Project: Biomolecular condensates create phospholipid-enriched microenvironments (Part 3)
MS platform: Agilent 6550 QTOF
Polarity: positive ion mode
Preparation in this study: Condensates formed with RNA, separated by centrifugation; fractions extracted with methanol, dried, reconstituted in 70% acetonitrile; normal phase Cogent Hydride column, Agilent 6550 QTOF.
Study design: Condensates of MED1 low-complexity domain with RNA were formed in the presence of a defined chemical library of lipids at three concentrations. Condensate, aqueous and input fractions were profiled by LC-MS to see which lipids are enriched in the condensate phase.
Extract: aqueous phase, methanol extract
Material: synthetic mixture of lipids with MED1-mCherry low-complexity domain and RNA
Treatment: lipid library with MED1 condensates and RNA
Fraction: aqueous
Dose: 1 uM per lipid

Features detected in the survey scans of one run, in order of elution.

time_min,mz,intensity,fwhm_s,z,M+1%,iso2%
7.90,629.153,3.5e4,68,-,-,-
7.90,331.054,3.3e4,72,-,-,-
7.93,132.102,3.5e4,9,-,-,-
7.93,323.136,1.6e4,10,-,-,-
7.95,424.270,1.9e4,6,-,-,-
7.98,173.092,1.4e4,38,-,-,-
8.00,127.074,1.7e4,11,-,-,-
8.05,393.058,1.5e4,32,-,-,-
8.05,250.144,1.4e4,27,-,-,-
8.08,712.008,1.2e4,4,-,-,-
8.11,557.098,2.1e4,31,-,-,-
8.15,144.066,2.6e4,19,-,-,-
8.16,424.270,2.0e4,8,-,-,-
8.16,111.091,1.2e4,17,-,-,-
8.21,747.535,2.7e4,12,2,81,-
8.21,226.184,1.5e4,15,-,-,-
8.25,167.080,1.4e4,17,-,-,-
8.26,652.412,3.4e4,14,-,-,-
8.28,240.232,1.3e4,5,-,-,-
8.28,609.147,1.0e4,6,-,-,-
8.29,338.233,1.4e4,80,-,-,-
8.29,188.091,1.4e4,65,-,-,-
8.29,261.144,1.2e4,7,-,-,-
8.31,324.217,1.2e4,68,-,-,-
8.31,229.142,1.1e4,12,-,-,-
8.31,185.154,9.3e3,7,-,-,-
8.33,337.063,1.1e4,9,-,-,-
8.33,191.104,1.1e4,13,-,-,-
8.35,425.288,2.3e4,83,-,-,-
8.35,229.119,1.3e4,9,-,-,-
8.35,257.177,1.0e4,9,-,-,-
8.35,223.169,9.3e3,7,-,-,-
8.36,153.064,2.1e4,29,-,-,-
8.36,283.225,1.9e4,82,-,-,-
8.36,359.183,1.6e4,17,-,-,-
8.36,281.137,1.2e4,11,-,-,-
8.36,239.126,1.0e4,5,-,-,-
8.38,168.102,1.8e4,76,-,-,-
8.38,376.211,1.7e4,14,-,-,-
8.38,200.053,1.6e4,7,-,-,-
8.38,307.200,1.5e4,78,-,-,-
8.38,176.103,9.6e3,5,-,-,-
8.38,251.128,9.4e3,6,-,-,-
8.39,222.149,1.5e4,72,-,-,-
8.39,200.129,1.0e4,11,-,-,-
8.41,214.033,3.4e4,8,-,-,-
8.41,307.150,1.3e4,13,-,-,-
8.43,391.019,2.4e4,29,-,-,-
8.48,271.184,2.0e4,9,-,-,-
8.48,769.548,1.8e4,14,2,83,-
8.48,146.045,1.3e4,8,-,-,-
8.49,227.163,2.0e4,90,-,-,-
8.54,415.212,2.4e4,108,-,-,-
8.54,236.166,1.8e4,93,-,-,-
8.54,243.161,1.1e4,47,-,-,-
8.56,774.591,3.8e4,104,-,-,-
8.56,209.155,3.1e4,125,-,-,-
8.56,173.056,3.1e4,14,-,-,-
8.56,213.149,1.7e4,68,-,-,-
8.56,183.102,9.9e3,46,-,-,-
8.58,241.216,2.3e4,105,-,-,-
8.58,219.173,1.4e4,69,-,-,-
8.59,249.221,2.2e4,93,-,-,-
8.59,200.129,1.2e4,47,-,-,-
8.59,280.191,1.1e4,67,-,-,-
8.61,149.023,3.2e4,120,-,-,-
8.61,283.264,1.4e4,68,-,-,-
8.61,181.122,1.1e4,47,-,-,-
8.61,152.071,8.8e3,42,-,-,-
8.63,255.194,1.7e4,90,-,-,-
8.63,199.169,1.7e4,79,-,-,-
8.63,250.988,1.3e4,33,-,-,-
8.63,171.138,1.3e4,70,-,-,-
8.63,163.075,1.2e4,47,-,-,-
8.63,236.130,1.0e4,41,-,-,-
8.64,279.160,2.8e4,109,-,-,-
8.64,674.463,2.6e4,69,-,-,-
8.64,792.629,2.5e4,60,1,58,-
8.64,277.252,2.3e4,93,-,-,-
8.64,410.254,2.2e4,9,-,-,-
8.64,255.232,2.1e4,101,-,-,-
8.64,269.211,1.9e4,93,-,-,-
8.64,265.253,1.6e4,75,-,-,-
8.64,313.237,1.6e4,79,-,-,-
8.64,143.118,1.6e4,64,-,-,-
8.64,195.138,1.5e4,66,-,-,-
8.64,285.242,1.5e4,69,-,-,-
8.64,210.118,1.3e4,58,-,-,-
8.64,327.289,1.2e4,46,-,-,-
8.64,328.213,1.1e4,46,-,-,-
8.64,246.171,1.0e4,41,-,-,-
8.64,194.100,9.9e3,22,-,-,-
8.64,123.082,9.3e3,40,-,-,-
8.64,145.097,8.1e3,41,-,-,-
8.66,238.144,3.1e4,77,-,-,-
8.66,338.342,3.0e4,78,-,-,-
8.66,121.051,2.7e4,109,-,-,-
8.66,696.438,2.5e4,14,-,-,-
8.66,307.300,2.5e4,90,-,-,-
8.66,89.070,2.2e4,106,-,-,-
8.66,335.331,2.1e4,80,-,-,-
8.66,196.170,2.1e4,58,-,-,-
8.66,354.230,2.0e4,78,-,-,-
8.66,241.181,1.8e4,84,-,-,-
8.66,394.259,1.6e4,35,-,-,-
8.66,276.193,1.6e4,40,-,-,-
8.66,254.175,1.5e4,69,-,-,-
8.66,89.035,1.4e4,38,-,-,-
8.66,299.224,1.3e4,64,-,-,-
8.66,297.278,1.3e4,64,-,-,-
8.66,257.177,1.3e4,33,-,-,-
8.66,775.594,1.2e4,48,-,-,-
8.66,257.211,1.2e4,49,-,-,-
8.66,185.153,1.2e4,47,-,-,-
8.66,259.198,1.1e4,46,-,-,-
8.66,284.295,1.1e4,45,-,-,-
8.66,176.103,1.1e4,45,-,-,-
8.66,349.346,9.9e3,28,-,-,-
8.66,229.179,9.6e3,40,-,-,-
8.66,275.164,9.0e3,43,-,-,-
8.66,279.193,8.9e3,39,-,-,-
8.66,238.180,8.7e3,29,-,-,-
8.66,198.151,8.7e3,42,-,-,-
8.66,313.146,8.4e3,10,-,-,-
8.66,308.188,8.3e3,40,-,-,-
8.66,442.280,8.2e3,4,-,-,-
8.66,583.415,7.9e3,39,-,-,-
8.68,292.191,3.0e4,103,-,-,-
8.68,149.060,1.9e4,88,-,-,-
8.68,313.273,1.5e4,72,-,-,-
8.68,253.143,1.3e4,68,-,-,-
8.68,341.198,1.3e4,46,-,-,-
8.68,271.227,1.3e4,63,-,-,-
8.68,228.232,1.2e4,47,-,-,-
8.68,279.269,1.0e4,46,-,-,-
8.68,169.088,1.0e4,44,-,-,-
8.68,275.237,1.0e4,45,-,-,-
8.68,199.135,1.0e4,42,-,-,-
8.68,167.081,9.9e3,7,-,-,-
8.68,230.175,9.0e3,44,-,-,-
8.68,285.173,8.9e3,40,-,-,-
8.68,252.126,8.5e3,40,-,-,-
8.68,347.230,8.5e3,22,-,-,-
8.69,227.200,2.5e4,114,-,-,-
8.69,222.120,2.4e4,102,-,-,-
8.69,269.247,2.3e4,99,-,-,-
8.69,165.055,1.8e4,81,-,-,-
8.69,161.096,1.7e4,87,-,-,-
8.69,297.241,1.6e4,79,-,-,-
8.69,289.251,1.5e4,70,-,-,-
8.69,224.209,1.5e4,64,-,-,-
8.69,215.128,1.4e4,61,-,-,-
8.69,265.180,1.4e4,62,-,-,-
8.69,249.185,1.2e4,65,-,-,-
8.69,327.254,1.2e4,68,-,-,-
8.69,207.066,1.2e4,47,-,-,-
8.69,238.225,1.1e4,47,-,-,-
8.69,255.158,1.0e4,46,-,-,-
8.69,273.209,9.8e3,33,-,-,-
8.69,181.051,9.3e3,39,-,-,-
8.69,171.111,8.7e3,18,-,-,-
8.69,337.213,7.5e3,7,-,-,-
8.69,279.230,7.2e3,38,-,-,-
8.71,302.197,3.6e4,159,-,-,-
8.71,263.235,3.1e4,109,-,-,-
8.71,213.185,2.1e4,110,-,-,-
8.71,267.159,1.7e4,90,-,-,-
8.71,267.195,1.5e4,70,-,-,-
8.71,282.279,1.3e4,45,-,-,-
8.71,585.430,1.0e4,45,-,-,-
8.71,301.231,9.7e3,15,-,-,-
8.71,185.117,9.6e3,5,-,-,-
8.71,95.085,8.9e3,42,-,-,-
8.71,339.339,8.7e3,22,-,-,-
8.71,281.138,8.1e3,37,-,-,-
8.71,170.118,7.7e3,39,-,-,-
8.71,300.256,7.2e3,37,-,-,-
8.73,269.139,2.0e4,86,-,-,-
8.73,791.563,1.1e4,13,2,89,-
8.73,261.242,1.1e4,48,-,-,-
8.73,64.015,9.9e3,42,-,-,-
8.73,341.304,9.3e3,42,-,-,-
8.73,291.160,8.5e3,25,-,-,-
8.73,214.087,8.1e3,36,-,-,-
8.74,342.227,1.6e4,87,-,-,-
8.74,256.263,1.2e4,48,-,-,-
8.74,211.132,1.1e4,44,-,-,-
8.74,269.174,1.0e4,43,-,-,-
8.74,281.248,7.3e3,37,-,-,-
8.74,239.199,7.2e3,35,-,-,-
8.74,297.207,6.4e3,16,-,-,-
8.76,266.212,2.1e4,93,-,-,-
8.76,217.083,1.7e4,30,-,-,-
8.76,278.182,1.3e4,69,-,-,-
8.76,167.107,1.1e4,44,-,-,-
8.76,358.219,1.0e4,14,-,-,-
8.76,169.169,7.6e3,6,-,-,-
8.78,273.179,9.9e3,45,-,-,-
8.78,287.192,7.1e3,32,-,-,-
8.78,137.096,6.3e3,32,-,-,-
